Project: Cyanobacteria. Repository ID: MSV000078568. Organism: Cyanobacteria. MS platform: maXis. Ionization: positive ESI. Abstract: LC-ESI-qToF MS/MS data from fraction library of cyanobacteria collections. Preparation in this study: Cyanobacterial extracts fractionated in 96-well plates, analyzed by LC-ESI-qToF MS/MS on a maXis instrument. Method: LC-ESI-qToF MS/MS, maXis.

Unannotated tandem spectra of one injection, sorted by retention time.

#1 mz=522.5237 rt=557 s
127.1571 40
249.1646 39
270.3184 60
288.9428 29
292.1683 29
321.8752 31
357.8442 29
370.6797 39
385.2396 33
386.9834 31
387.2339 42
392.3921 29
405.8156 50
419.4323 28
428.4412 33
431.9240 32
456.8248 29
468.2332 54
479.2639 45
479.3206 42
483.7524 30
490.3129 40
506.5391 35
517.1956 32
519.3082 40
519.5831 37
520.3318 29
520.5818 100

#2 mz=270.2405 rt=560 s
86.0363 79
117.9556 75
156.9701 88
159.9633 93
190.0076 80
213.1378 100
223.2034 75
245.8746 73
251.1632 80
251.1979 64
256.1640 75

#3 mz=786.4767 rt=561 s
133.0900 75
148.9337 66
158.9633 68
226.9536 64
229.1975 96
243.1770 100
311.2918 89
312.3093 96
362.9402 79
378.9236 74
380.8588 68
387.0855 72
474.3806 74
580.2623 74
636.4514 72
714.7366 68
718.5825 83
755.4257 77
756.0766 70

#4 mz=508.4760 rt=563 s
90.9737 51
116.1083 57
233.1721 64
256.2634 100
284.2935 51
294.9359 53
300.8842 61
301.1638 57
371.3381 78
372.9387 47
401.1624 49
413.1468 62
414.7743 50
437.2371 53
439.1505 89
456.2116 58
468.3442 47
474.3315 57
475.3027 69
506.1143 43

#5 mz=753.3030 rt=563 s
203.0572 4
226.9621 4
277.1823 5
300.1598 4
386.2666 5
415.8570 5
441.3366 4
492.8824 4
495.2961 5
496.2906 5
497.3063 8
581.2339 4
614.2136 5
693.3528 8
694.3530 8
695.3555 7
709.3770 100
710.3841 77
711.3784 54
712.3766 29
713.3728 6
749.5270 22
750.3949 7
750.5297 12
750.7056 5
750.8910 4
751.4031 5
751.5297 32

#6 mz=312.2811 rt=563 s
135.0457 62
136.9857 75
198.0415 79
205.9939 60
235.8261 67
289.0674 64
310.1331 57
310.3104 100

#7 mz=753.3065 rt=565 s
158.9640 7
226.9553 7
304.2801 7
378.9020 7
388.8564 10
423.1771 7
496.3033 7
497.2999 9
498.3139 8
523.2085 8
531.6533 7
680.5451 7
693.3510 16
694.3458 10
695.3418 17
696.3465 12
709.2562 7
709.3804 98
710.3826 77
710.6506 7
711.3784 100
712.1939 7
712.3817 62
713.3875 7
714.3815 10
749.5259 12
750.5581 8
751.5227 25

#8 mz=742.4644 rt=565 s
136.1116 49
158.9706 50
212.0582 48
219.1372 51
226.9502 87
235.1312 54
242.9223 42
264.8344 41
298.9136 40
311.2940 100
315.0962 50
329.1481 48
336.9411 40
360.9597 41
404.9099 41
430.8413 53
430.9094 40
472.8943 42
473.0201 41
473.3707 41
564.5803 50
606.7906 48
612.4552 43
613.5144 45
673.1166 48
708.2180 48
725.5435 47
740.3948 55

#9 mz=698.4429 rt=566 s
108.0813 32
115.0070 26
133.0876 36
158.9656 27
220.9379 33
221.1389 28
226.9486 87
284.0625 35
311.2984 89
312.3033 100
313.2975 27
362.9359 25
371.2199 32
386.1713 26
389.2137 37
412.1371 27
430.9149 50
443.3796 27
447.9204 31
457.3734 25
472.3670 28
492.8803 25
595.4436 26
605.2528 25
635.1110 29
664.4565 28
665.4315 32
676.4973 25

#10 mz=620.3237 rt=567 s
158.9654 33
232.1313 30
235.0965 26
243.9404 31
263.1240 40
265.1581 33
276.1533 39
277.1826 28
287.1897 29
341.3044 29
379.2171 36
388.8483 29
522.2846 26
522.6054 53
554.5215 34
560.7944 26
577.7904 35
584.3760 33
584.8860 31
585.8488 42
595.0886 29
609.4006 28
609.9312 41
616.5142 29
617.4212 66
617.9366 72
618.4172 30
618.4301 100

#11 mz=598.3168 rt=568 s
226.9545 97
235.1337 62
255.2216 49
278.2404 51
292.7328 68
296.6781 69
325.2104 59
349.2723 56
362.9292 65
414.9651 51
416.9618 62
430.9072 87
459.8786 55
461.7452 68
492.5486 51
498.9149 91
500.3515 50
500.7967 58
531.7814 64
555.4404 55
557.4023 51
574.7716 70
581.3784 79
595.3932 79
595.7198 54
595.9389 77
596.4147 62
596.6202 100

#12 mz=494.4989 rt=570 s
173.1597 53
218.9159 42
220.9373 48
220.9875 55
226.9489 100
242.2794 52
268.9199 47
269.2430 57
270.3117 42
276.9273 49
288.9292 55
290.0153 43
290.2322 42
310.0650 45
355.9042 50
359.1469 44
386.2704 55
414.9971 47
428.8234 42
431.1256 49
437.4825 50
451.2309 51
455.2855 49
472.8246 50
491.3133 48
491.7182 67
492.3221 55
492.5549 52
